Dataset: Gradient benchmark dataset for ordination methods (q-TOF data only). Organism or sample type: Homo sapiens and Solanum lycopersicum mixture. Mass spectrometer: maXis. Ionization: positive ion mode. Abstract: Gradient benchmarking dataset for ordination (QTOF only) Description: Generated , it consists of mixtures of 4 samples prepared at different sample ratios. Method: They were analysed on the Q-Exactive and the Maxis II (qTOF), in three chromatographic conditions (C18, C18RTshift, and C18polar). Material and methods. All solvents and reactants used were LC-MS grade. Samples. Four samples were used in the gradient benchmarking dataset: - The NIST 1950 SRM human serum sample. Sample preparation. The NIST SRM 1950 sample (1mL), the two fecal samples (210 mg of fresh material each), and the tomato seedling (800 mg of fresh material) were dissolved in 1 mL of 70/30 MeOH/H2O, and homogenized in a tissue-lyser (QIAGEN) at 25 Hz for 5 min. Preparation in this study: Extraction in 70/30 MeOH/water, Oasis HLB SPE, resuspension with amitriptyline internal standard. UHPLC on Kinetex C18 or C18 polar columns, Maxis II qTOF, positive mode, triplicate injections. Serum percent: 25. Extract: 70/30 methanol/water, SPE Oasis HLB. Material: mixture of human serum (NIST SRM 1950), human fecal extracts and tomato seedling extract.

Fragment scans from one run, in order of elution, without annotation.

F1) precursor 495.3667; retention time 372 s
184.074;999 104.106;154 156.967;112 133.101;77 493.239;74 349.120;67 189.166;63 105.115;57 493.314;55 461.210;53

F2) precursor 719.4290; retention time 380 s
441.175;999 519.291;656 491.270;353 717.383;347 442.180;344 469.206;229 520.299;178 497.318;165 335.259;157 259.197;137 333.246;130 281.172;118 622.006;107 257.140;106 539.353;104 251.130;99 243.081;94 145.100;93

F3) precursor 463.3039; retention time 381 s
337.273;999 338.275;227 155.011;180 127.014;168 109.101;100 98.983;90 183.040;85 95.085;81 133.101;70 119.084;62 201.052;61 123.114;55 263.238;51 163.146;48 121.101;47 245.225;47

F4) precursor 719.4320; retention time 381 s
717.379;999 441.173;513 519.291;258 491.263;227 249.109;161 442.175;79 467.192;74 492.267;69 520.297;66 243.086;63 281.174;61 539.376;61 259.210;57 468.188;56 171.118;54 119.083;52 251.122;48 717.300;43

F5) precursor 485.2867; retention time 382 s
148.997;999 337.274;815 338.274;181 95.085;133 223.035;111 359.256;100 109.099;84 105.068;73 123.117;73 218.993;59 107.087;48 163.147;45 175.148;44 337.205;44 133.095;43 93.070;42 167.009;41

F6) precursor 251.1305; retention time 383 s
190.962;999 172.951;395 136.930;379 218.996;362 154.941;241 118.919;219 200.985;112 237.004;58 192.961;54 129.016;44 105.070;43 228.978;42

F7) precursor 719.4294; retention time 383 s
717.382;999 491.264;412 249.112;131 492.266;75 467.184;74 441.169;65 469.209;50 307.225;44

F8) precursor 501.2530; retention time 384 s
218.995;999 337.205;489 473.195;281 257.013;230 182.972;201 200.983;169 190.963;125 319.197;118 445.197;114 238.998;106 275.022;100 483.221;92 474.199;87 241.014;86 136.928;85 338.205;78 237.006;68 246.987;63

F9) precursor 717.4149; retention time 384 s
491.262;999 249.113;346 492.264;293 467.186;173 185.047;106 337.276;104 441.168;104 469.293;103 307.228;87 484.244;84 147.110;83 233.189;78 479.090;75 556.315;72 469.196;69

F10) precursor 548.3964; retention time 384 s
184.072;999 218.996;153 473.199;143 104.105;130 257.006;103 337.203;77 185.077;73 501.227;66 124.996;66 530.362;54 365.310;51 200.982;51 474.198;41 445.203;40

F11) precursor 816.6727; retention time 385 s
255.212;999 239.238;303 256.212;270 798.629;239 553.530;200 114.091;198 161.132;174 401.291;172 673.504;157 647.874;125 622.012;117 335.256;112 159.117;107 144.135;104 147.120;101 553.456;98 126.127;94 337.273;94

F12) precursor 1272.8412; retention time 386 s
401.289;999 416.351;815 816.622;365 255.207;362 398.343;358 417.358;292 402.290;232 337.273;224 383.275;216 239.237;214 149.096;204 163.056;181 274.222;181 673.515;180 144.139;171 273.226;152 485.267;152 552.541;130

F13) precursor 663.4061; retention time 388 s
491.261;999 622.025;406 413.177;282 492.263;254 602.033;212 414.176;187 160.126;160 161.106;158 259.142;134 507.255;128 229.141;107 338.096;107 91.040;99 173.133;99

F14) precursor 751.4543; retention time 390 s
473.196;999 519.284;515 749.413;318 138.056;199 136.054;169 605.077;163 313.270;159 361.931;159 127.044;155

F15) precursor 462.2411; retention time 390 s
337.275;999 155.010;244 127.015;234 183.041;212 98.982;196 263.235;157 338.281;139 109.101;134 95.084;130 133.100;103 147.116;100 135.116;77 201.055;74 159.116;61 107.089;60 93.070;59 119.087;59 91.051;54

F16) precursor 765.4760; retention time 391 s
663.362;999 763.442;974 491.260;953 297.165;671 664.366;485 492.281;468 515.265;456 519.303;419 505.416;394 347.152;377 719.117;373 226.946;352

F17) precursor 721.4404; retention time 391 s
493.279;999 469.207;954 187.148;359 663.366;335 719.402;332 493.023;311 218.997;297 309.242;294 335.270;270 718.395;270

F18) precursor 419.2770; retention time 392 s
155.010;999 183.043;575 98.983;363 189.009;70 265.876;62 331.215;61 105.074;59 156.000;59 289.210;59 395.171;56

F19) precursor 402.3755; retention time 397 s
283.262;999 284.263;193 339.220;95 115.965;92 133.970;92 150.959;63 116.969;62 117.954;58 135.968;49 397.967;49

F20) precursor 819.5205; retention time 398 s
817.472;999 541.256;569 177.091;367 148.077;323 493.992;301 527.017;297 301.140;294 219.180;286

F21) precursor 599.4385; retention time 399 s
221.154;999 165.090;511 203.143;266 247.170;217 222.157;158 287.202;134 185.131;111 327.235;94 365.254;84 183.119;83 157.100;77 419.295;76 145.102;74 229.158;67 166.091;66 427.285;65 147.081;64 428.292;64

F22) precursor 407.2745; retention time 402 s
169.025;999 113.000;833 225.041;151 339.224;149 299.059;105 357.234;92 151.983;60 159.002;60 282.056;58 143.087;58 355.835;57 207.029;56 213.049;56

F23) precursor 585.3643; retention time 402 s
341.308;999 267.269;579 342.307;328 285.277;219 558.015;213 249.257;191 109.100;154 95.086;147 191.001;100 111.115;95 268.272;83 97.101;74 413.978;74 359.318;73 250.258;71 137.129;62 209.146;54 103.073;53

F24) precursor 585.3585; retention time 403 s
341.305;999 267.269;388 342.310;214 109.100;196 285.279;165 95.084;129 123.116;76 191.002;62 268.274;54 343.307;45

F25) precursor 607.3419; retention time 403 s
381.299;999 382.301;297 249.002;129 230.997;97 341.050;74 149.023;52 212.985;48 423.314;46 473.327;43 239.008;41

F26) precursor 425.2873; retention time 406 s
112.999;999 313.272;622 169.026;523 314.277;225 95.087;56 170.037;54 333.160;53 313.206;50 187.038;44 171.950;41

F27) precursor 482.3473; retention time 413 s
341.304;999 342.306;195 310.313;130 109.101;76 285.110;69 311.312;65 267.261;62 148.991;55 81.070;51 83.084;46 154.869;46 357.230;42 99.081;41

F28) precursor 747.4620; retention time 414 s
519.293;999 469.207;399 745.409;281 251.126;271 520.287;177 285.116;176 582.416;148 247.125;144 497.311;136 470.205;135 147.085;126 127.037;118 337.266;118 283.016;111 101.017;106 422.481;103 195.005;96 211.116;96

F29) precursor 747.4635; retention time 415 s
519.292;999 469.206;407 520.297;322 622.026;138 251.134;119 243.083;101 184.078;87 109.100;84 147.118;83 521.303;83 283.019;78 193.121;73 745.418;69 335.261;66 321.252;65 97.026;62 583.414;62 285.100;59

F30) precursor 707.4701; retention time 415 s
211.133;999 335.258;778 193.122;619 545.383;481 285.171;233 175.114;206 261.220;177 212.140;168 546.390;163 689.423;163 267.156;152 121.100;147 336.256;136 157.103;134 429.214;132 194.124;105 147.119;105 227.124;92
